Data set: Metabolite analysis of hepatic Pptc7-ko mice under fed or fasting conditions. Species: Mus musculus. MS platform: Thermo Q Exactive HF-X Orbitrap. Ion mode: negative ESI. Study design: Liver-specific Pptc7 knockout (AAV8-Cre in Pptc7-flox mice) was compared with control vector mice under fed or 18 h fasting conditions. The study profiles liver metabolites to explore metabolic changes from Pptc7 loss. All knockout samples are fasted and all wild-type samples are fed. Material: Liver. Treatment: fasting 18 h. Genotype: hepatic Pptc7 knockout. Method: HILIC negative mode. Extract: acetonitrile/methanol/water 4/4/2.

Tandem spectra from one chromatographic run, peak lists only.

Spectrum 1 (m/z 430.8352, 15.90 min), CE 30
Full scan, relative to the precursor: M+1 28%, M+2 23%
strong (>30%): 412.825

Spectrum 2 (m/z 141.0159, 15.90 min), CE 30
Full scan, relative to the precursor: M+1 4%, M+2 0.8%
strong (>30%): 59.013
medium (5-30%): 54.972 62.938 90.101

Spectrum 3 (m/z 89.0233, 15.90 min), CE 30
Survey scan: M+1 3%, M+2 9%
strong (>30%): 89.023
weak (<5%): 71.013 82.067

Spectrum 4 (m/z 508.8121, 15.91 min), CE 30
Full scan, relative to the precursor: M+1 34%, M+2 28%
strong (>30%): 490.802 508.812
weak (<5%): 412.824 472.793

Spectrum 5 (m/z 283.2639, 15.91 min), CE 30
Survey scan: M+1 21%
strong (>30%): 283.264
weak (<5%): 201.025

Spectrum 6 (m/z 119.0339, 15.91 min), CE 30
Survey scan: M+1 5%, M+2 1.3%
strong (>30%): 58.729 59.651 68.019 79.226 97.149 98.802 107.278 110.360

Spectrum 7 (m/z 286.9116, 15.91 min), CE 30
strong (>30%): 232.924

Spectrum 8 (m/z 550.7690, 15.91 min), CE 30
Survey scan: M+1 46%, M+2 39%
strong (>30%): 532.758 550.769
medium (5-30%): 274.881
weak (<5%): 67.008 90.110 134.103 158.181 162.954 165.898 178.847 204.993 227.889 227.900 325.158 447.834 456.691

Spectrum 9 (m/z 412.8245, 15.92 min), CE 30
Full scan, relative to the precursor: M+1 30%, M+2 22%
strong (>30%): 412.825
weak (<5%): 82.953 370.868

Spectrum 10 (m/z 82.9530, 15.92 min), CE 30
strong (>30%): 82.953
weak (<5%): 66.958

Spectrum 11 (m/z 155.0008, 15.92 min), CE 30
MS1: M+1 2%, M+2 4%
strong (>30%): 59.013
weak (<5%): 136.936

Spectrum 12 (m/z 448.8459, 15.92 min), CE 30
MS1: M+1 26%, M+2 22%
strong (>30%): 412.825

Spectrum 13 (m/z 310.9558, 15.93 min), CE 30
strong (>30%): 274.881 292.891
weak (<5%): 232.924

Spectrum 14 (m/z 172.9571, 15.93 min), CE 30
strong (>30%): 154.946
medium (5-30%): 172.957

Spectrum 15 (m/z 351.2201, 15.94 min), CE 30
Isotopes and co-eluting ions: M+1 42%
strong (>30%): 116.927 255.233 274.880 292.891
medium (5-30%): 294.889 314.872 332.843
weak (<5%): 98.059 139.863 169.109 194.905 213.188 293.891

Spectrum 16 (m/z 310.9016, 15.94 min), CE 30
strong (>30%): 274.881 292.891
weak (<5%): 232.924

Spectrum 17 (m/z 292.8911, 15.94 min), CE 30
strong (>30%): 274.881
medium (5-30%): 232.924 292.891

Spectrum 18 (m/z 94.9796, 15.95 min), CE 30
strong (>30%): 76.969
medium (5-30%): 94.980

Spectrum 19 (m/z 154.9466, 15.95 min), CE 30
strong (>30%): 59.013
medium (5-30%): 154.946
weak (<5%): 136.936

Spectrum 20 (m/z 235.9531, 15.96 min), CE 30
strong (>30%): 61.987
weak (<5%): 217.909

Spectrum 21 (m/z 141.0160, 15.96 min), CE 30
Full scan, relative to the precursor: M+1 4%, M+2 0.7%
strong (>30%): 59.013
medium (5-30%): 57.612 59.898 61.545 67.063 67.249 72.567 73.358 73.640 99.395 99.796 107.277 108.360 128.734

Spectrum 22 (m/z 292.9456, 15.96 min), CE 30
strong (>30%): 274.881
medium (5-30%): 232.924

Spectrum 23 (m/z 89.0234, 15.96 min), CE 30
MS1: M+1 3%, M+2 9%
strong (>30%): 89.023
weak (<5%): 60.992 64.059 71.013

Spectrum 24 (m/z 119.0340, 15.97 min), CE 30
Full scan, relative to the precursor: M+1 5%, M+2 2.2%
strong (>30%): 59.013 61.985 64.041

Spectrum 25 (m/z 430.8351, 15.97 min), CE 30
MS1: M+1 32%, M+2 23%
strong (>30%): 412.825

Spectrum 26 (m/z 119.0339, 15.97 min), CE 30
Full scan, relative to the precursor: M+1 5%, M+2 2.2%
strong (>30%): 53.052 56.910 56.969 94.029

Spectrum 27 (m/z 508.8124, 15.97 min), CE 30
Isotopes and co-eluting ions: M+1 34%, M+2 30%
strong (>30%): 490.802 508.812
medium (5-30%): 412.825
weak (<5%): 227.098 300.058

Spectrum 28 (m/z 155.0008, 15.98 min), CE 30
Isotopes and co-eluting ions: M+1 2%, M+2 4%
strong (>30%): 59.013
weak (<5%): 136.936

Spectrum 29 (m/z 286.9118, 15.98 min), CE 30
strong (>30%): 232.924

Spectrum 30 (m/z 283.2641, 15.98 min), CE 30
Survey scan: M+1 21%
strong (>30%): 283.264
weak (<5%): 201.025

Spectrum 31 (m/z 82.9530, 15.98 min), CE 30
strong (>30%): 82.953
weak (<5%): 66.958

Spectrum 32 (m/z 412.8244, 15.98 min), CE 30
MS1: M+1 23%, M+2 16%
strong (>30%): 412.825
weak (<5%): 82.953 370.868

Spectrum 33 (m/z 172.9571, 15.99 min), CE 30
strong (>30%): 154.946
medium (5-30%): 172.957

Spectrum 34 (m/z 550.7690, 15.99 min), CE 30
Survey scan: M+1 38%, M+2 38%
strong (>30%): 532.758 550.769
medium (5-30%): 274.881
weak (<5%): 51.057 173.079 198.094 202.890 283.762 300.058 305.323 480.857 490.801 508.813 514.056

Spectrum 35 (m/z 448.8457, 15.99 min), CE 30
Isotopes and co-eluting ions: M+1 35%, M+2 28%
strong (>30%): 412.825

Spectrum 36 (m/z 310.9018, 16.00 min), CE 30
strong (>30%): 274.881 292.891
weak (<5%): 232.924

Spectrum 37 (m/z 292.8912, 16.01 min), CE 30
strong (>30%): 274.881
medium (5-30%): 232.924 292.891

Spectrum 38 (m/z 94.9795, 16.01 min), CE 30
strong (>30%): 76.969
medium (5-30%): 94.980

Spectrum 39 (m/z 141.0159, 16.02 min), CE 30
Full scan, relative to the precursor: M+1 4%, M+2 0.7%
strong (>30%): 59.013
medium (5-30%): 57.601 58.153 68.681 87.949 104.167 106.679 110.702 124.357

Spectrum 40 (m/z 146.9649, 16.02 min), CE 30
strong (>30%): 61.987
medium (5-30%): 82.004 89.074 97.048 137.090

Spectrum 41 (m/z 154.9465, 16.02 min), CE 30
strong (>30%): 59.013
medium (5-30%): 154.947
weak (<5%): 136.936

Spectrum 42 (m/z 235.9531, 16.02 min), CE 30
strong (>30%): 61.987
weak (<5%): 217.909

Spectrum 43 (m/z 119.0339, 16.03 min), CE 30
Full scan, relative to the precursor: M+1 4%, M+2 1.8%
strong (>30%): 52.428 61.987 64.789 69.122 69.661 72.333 77.509 98.338 98.835 107.279 110.052

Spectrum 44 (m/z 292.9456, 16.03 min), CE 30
strong (>30%): 274.881
medium (5-30%): 232.924

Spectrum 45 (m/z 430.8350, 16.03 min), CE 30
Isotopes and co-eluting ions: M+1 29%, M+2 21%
strong (>30%): 412.825

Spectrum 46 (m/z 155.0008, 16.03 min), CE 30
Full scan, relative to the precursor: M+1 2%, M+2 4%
strong (>30%): 59.013
weak (<5%): 136.936

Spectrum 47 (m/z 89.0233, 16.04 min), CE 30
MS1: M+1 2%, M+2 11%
strong (>30%): 89.023
weak (<5%): 71.013 82.918 87.008

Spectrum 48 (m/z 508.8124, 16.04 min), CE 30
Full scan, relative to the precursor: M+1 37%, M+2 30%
strong (>30%): 490.802 508.812
weak (<5%): 227.108 412.824

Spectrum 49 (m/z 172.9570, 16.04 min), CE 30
strong (>30%): 154.946
medium (5-30%): 172.957

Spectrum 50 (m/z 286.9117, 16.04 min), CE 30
strong (>30%): 232.924

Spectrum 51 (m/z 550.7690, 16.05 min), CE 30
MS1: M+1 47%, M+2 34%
strong (>30%): 532.758 550.769
medium (5-30%): 274.881
weak (<5%): 85.885 129.943 158.866 174.111 231.174 262.086 293.795 373.321 479.660 508.813

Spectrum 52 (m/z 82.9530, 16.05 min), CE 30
strong (>30%): 82.953
weak (<5%): 66.958

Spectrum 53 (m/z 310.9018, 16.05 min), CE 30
strong (>30%): 274.881 292.891
weak (<5%): 232.924

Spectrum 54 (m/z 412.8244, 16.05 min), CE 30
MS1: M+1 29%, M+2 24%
strong (>30%): 412.825
weak (<5%): 82.953

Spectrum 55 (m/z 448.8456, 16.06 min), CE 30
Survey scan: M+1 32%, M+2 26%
strong (>30%): 412.825

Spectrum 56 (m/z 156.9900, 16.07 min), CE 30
strong (>30%): 59.013
medium (5-30%): 61.017
weak (<5%): 60.016

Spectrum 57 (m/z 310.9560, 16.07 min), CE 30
strong (>30%): 274.881 292.891
weak (<5%): 232.924

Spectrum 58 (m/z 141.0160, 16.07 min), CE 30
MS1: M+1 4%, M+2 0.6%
strong (>30%): 59.013
medium (5-30%): 50.529 50.644 54.346 54.625 55.098 55.863 61.331 70.172 70.525 73.916 75.693 76.977 77.626 108.330 110.790 132.460

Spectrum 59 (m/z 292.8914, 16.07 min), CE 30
strong (>30%): 274.881
medium (5-30%): 232.924 292.891

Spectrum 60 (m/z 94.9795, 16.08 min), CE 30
strong (>30%): 76.969
medium (5-30%): 94.980
